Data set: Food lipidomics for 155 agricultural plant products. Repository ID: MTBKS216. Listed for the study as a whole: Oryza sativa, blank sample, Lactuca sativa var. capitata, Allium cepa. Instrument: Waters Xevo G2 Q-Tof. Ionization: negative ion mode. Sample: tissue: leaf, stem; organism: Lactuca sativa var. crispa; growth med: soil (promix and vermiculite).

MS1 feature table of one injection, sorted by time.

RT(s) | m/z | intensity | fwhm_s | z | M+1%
179 | 1025.646 | 2.1e2 | 2 | - | -
180 | 697.471 | 2.9e2 | 3 | 1 | 42
180 | 887.481 | 3.6e2 | 2 | - | -
180 | 199.805 | 2.7e2 | 5 | - | -
180 | 825.480 | 5.2e2 | 2 | - | -
180 | 833.515 | 6.8e2 | 2 | - | -
180 | 262.000 | 1.8e2 | 2 | - | -
180 | 618.424 | 1.6e2 | 3 | - | -
181 | 852.488 | 5.1e2 | 2 | - | -
181 | 696.479 | 2.9e2 | 3 | - | -
181 | 320.716 | 2.7e2 | 2 | - | -
181 | 136.053 | 1.8e2 | 2 | - | -
181 | 195.810 | 5.5e2 | 3 | - | -
181 | 617.414 | 4.4e2 | 2 | - | -
182 | 197.810 | 4.7e2 | 4 | - | -
182 | 694.454 | 2.6e2 | 3 | - | -
182 | 670.457 | 2.8e2 | 1 | - | -
182 | 838.532 | 3.0e2 | 1 | - | -
182 | 860.580 | 2.5e2 | 2 | - | -
182 | 929.597 | 2.0e2 | 4 | - | -
183 | 777.497 | 2.4e2 | 2 | - | -
183 | 945.567 | 2.3e2 | 2 | - | -
183 | 787.505 | 2.2e2 | 1 | - | -
183 | 948.615 | 1.6e2 | 1 | - | -
183 | 946.597 | 6.2e2 | 1 | - | -
183 | 975.589 | 2.2e2 | 3 | - | -
183 | 199.806 | 4.6e2 | 1 | - | -
183 | 822.523 | 4.4e2 | 2 | - | -
183 | 930.605 | 3.4e2 | 5 | - | -
183 | 144.881 | 2.3e2 | 2 | - | -
183 | 945.589 | 2.0e2 | 2 | - | -
184 | 841.543 | 4.6e2 | 3 | - | -
184 | 645.415 | 3.2e2 | 3 | - | -
184 | 669.444 | 2.9e2 | 3 | - | -
184 | 867.581 | 2.6e2 | 1 | - | -
184 | 805.520 | 3.7e2 | 4 | - | -
184 | 822.541 | 2.5e2 | 2 | - | -
184 | 861.586 | 1.6e2 | 4 | - | -
184 | 956.505 | 4.6e2 | 3 | 1 | 59
184 | 199.810 | 3.6e2 | 2 | - | -
184 | 696.476 | 2.4e2 | 4 | - | -
184 | 845.567 | 2.2e2 | 1 | - | -
184 | 694.454 | 2.1e2 | 2 | - | -
185 | 696.467 | 5.0e2 | 3 | - | -
185 | 957.526 | 4.1e2 | 2 | - | -
185 | 940.529 | 2.6e2 | 3 | - | -
185 | 116.931 | 1.6e2 | 5 | - | -
185 | 158.972 | 4.3e2 | 3 | - | -
185 | 884.569 | 3.7e2 | 3 | - | -
185 | 844.562 | 3.5e2 | 2 | - | -
185 | 106.042 | 3.0e2 | 2 | - | -
185 | 976.591 | 1.6e2 | 2 | - | -
185 | 197.804 | 3.5e2 | 2 | - | -
185 | 759.478 | 2.7e2 | 2 | - | -
185 | 978.508 | 2.4e2 | 2 | - | -
186 | 142.885 | 1.8e2 | 5 | - | -
186 | 829.522 | 1.7e2 | 3 | - | -
186 | 812.466 | 5.2e2 | 4 | - | -
186 | 697.479 | 2.4e2 | 2 | - | -
186 | 136.055 | 1.6e2 | 2 | - | -
186 | 824.543 | 5.1e2 | 5 | - | -
186 | 670.445 | 2.5e2 | 2 | - | -
186 | 806.544 | 2.3e2 | 1 | - | -
186 | 645.406 | 1.6e2 | 1 | - | -
186 | 549.401 | 5.5e2 | 4 | - | -
186 | 844.548 | 5.2e2 | 5 | - | -
186 | 669.457 | 4.3e2 | 6 | - | -
186 | 320.716 | 2.3e2 | 2 | - | -
186 | 999.574 | 2.2e2 | 2 | - | -
186 | 833.508 | 2.0e2 | 2 | - | -
186 | 539.375 | 1.6e2 | 3 | - | -
187 | 109.042 | 6.5e2 | 3 | - | -
187 | 839.536 | 5.6e2 | 3 | - | -
187 | 813.461 | 3.6e2 | 1 | - | -
187 | 827.492 | 3.4e2 | 1 | - | -
188 | 853.528 | 4.6e2 | 2 | - | -
188 | 735.471 | 4.1e2 | 5 | - | -
188 | 221.842 | 2.9e2 | 4 | - | -
188 | 838.533 | 5.8e2 | 3 | - | -
188 | 195.807 | 5.3e2 | 5 | - | -
188 | 672.466 | 3.9e2 | 5 | - | -
188 | 199.805 | 3.0e2 | 2 | - | -
188 | 696.459 | 2.5e2 | 3 | - | -
188 | 854.530 | 4.1e2 | 3 | - | -
188 | 195.812 | 3.6e2 | 4 | - | -
188 | 870.530 | 2.0e2 | 4 | - | -
188 | 1001.638 | 3.8e2 | 1 | - | -
188 | 837.536 | 3.5e2 | 4 | - | -
188 | 106.044 | 1.9e2 | 2 | - | -
189 | 612.409 | 2.9e2 | 3 | - | -
190 | 849.509 | 4.9e2 | 4 | 1 | 72
191 | 160.837 | 3.1e2 | 2 | - | -
191 | 144.884 | 2.7e2 | 6 | - | -
191 | 106.041 | 1.7e2 | 4 | - | -
192 | 843.586 | 1.8e2 | 5 | - | -
193 | 981.364 | 3.5e2 | 4 | - | -
194 | 884.560 | 1.9e2 | 8 | - | -
195 | 101.936 | 3.9e2 | 3 | - | -
195 | 713.441 | 3.4e2 | 6 | - | -
195 | 764.465 | 2.9e2 | 7 | - | -
